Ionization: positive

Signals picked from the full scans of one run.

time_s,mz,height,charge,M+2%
211,112.957,1.5e1,-,-
211,611.143,4.7e1,-,-
211,112.014,1.2e1,-,-
212,437.173,1.0e1,-,-
212,113.963,5.5e1,1,-
213,186.951,2.5e1,-,-
215,115.964,1.2e1,-,-
216,1183.265,2.3e1,-,-
217,607.598,4.6e1,-,-
217,693.075,3.8e1,-,-
217,614.129,3.0e1,-,-
217,436.178,5.9e1,-,-
217,579.128,5.7e1,-,-
217,141.958,3.7e1,-,-
217,112.960,1.5e1,-,-
218,157.999,1.2e1,-,-
219,130.156,1.3e1,-,-
219,239.134,9.1e0,-,-
219,177.053,5.4e1,-,-
220,112.014,1.4e1,-,-
220,145.926,1.3e1,-,-
220,139.022,9.1e0,-,-
221,111.017,2.5e1,-,-
222,203.970,1.4e1,-,-
223,243.047,5.9e1,-,-
224,743.190,3.6e1,-,-
224,221.059,1.9e1,-,-
224,110.015,9.1e0,-,-
225,111.986,1.4e1,-,-
225,145.928,1.3e1,-,-
227,408.161,2.0e1,-,-
227,265.152,3.8e1,-,-
227,318.037,2.4e1,-,-
227,157.997,1.8e1,-,-
228,607.596,6.5e1,-,-
228,1183.276,4.3e1,-,-
228,924.141,1.6e1,-,-
228,684.048,8.2e0,-,-
229,406.165,6.0e1,-,-
229,608.598,4.9e1,1,-
229,141.957,3.3e1,-,-
229,629.132,2.6e1,-,-
229,683.079,2.2e1,-,-
229,1215.708,1.0e1,-,-
229,724.053,2.4e1,-,-
229,682.070,2.3e1,-,-
230,169.975,9.6e0,-,-
230,207.056,8.4e0,-,-
230,186.955,3.4e1,-,-
231,608.610,3.2e1,-,-
231,473.239,1.5e1,-,-
232,635.066,5.9e1,-,-
232,145.924,1.1e1,-,-
232,110.020,1.0e1,-,-
233,1145.288,6.8e1,-,-
233,207.139,2.8e1,-,-
233,589.131,1.0e1,-,-
234,111.015,1.9e1,-,-
234,310.031,1.2e1,-,-
234,112.956,1.3e1,-,-
236,1221.314,4.6e1,-,-
236,644.160,2.7e1,-,-
236,411.188,2.6e1,-,-
236,650.083,1.1e1,-,-
236,332.544,9.1e0,-,-
236,609.138,5.6e1,-,-
236,333.035,2.1e1,-,-
237,141.958,3.5e1,-,-
237,788.190,8.1e0,-,-
238,757.208,3.6e1,-,-
238,325.133,1.6e1,-,-
238,171.990,1.2e1,-,-
239,130.965,4.4e1,-,-
239,128.950,5.2e1,-,-
239,110.014,9.1e0,-,-
240,113.962,5.3e1,-,-
240,449.118,9.1e0,-,-
241,112.015,9.1e0,-,-
242,186.953,3.3e1,-,-
242,209.153,3.0e1,-,-
242,186.957,3.5e1,-,-
242,171.997,8.1e0,-,-
243,145.936,1.1e1,-,-
244,1184.209,4.3e1,-,-
244,619.068,5.7e1,-,-
244,1693.439,5.7e1,-,-
244,1130.283,5.3e1,-,-
244,445.106,2.0e1,-,-
245,665.081,3.9e1,-,-
245,1295.201,5.0e1,-,-
245,436.010,4.4e1,-,-
246,787.212,6.4e1,-,-
246,925.156,2.3e1,1,-
248,151.040,3.1e1,-,-
248,481.081,2.5e1,-,-
248,447.086,2.0e1,-,-
248,145.933,1.5e1,-,-
248,159.957,8.1e0,-,-
248,581.146,3.4e1,-,-
248,151.035,2.4e1,-,-
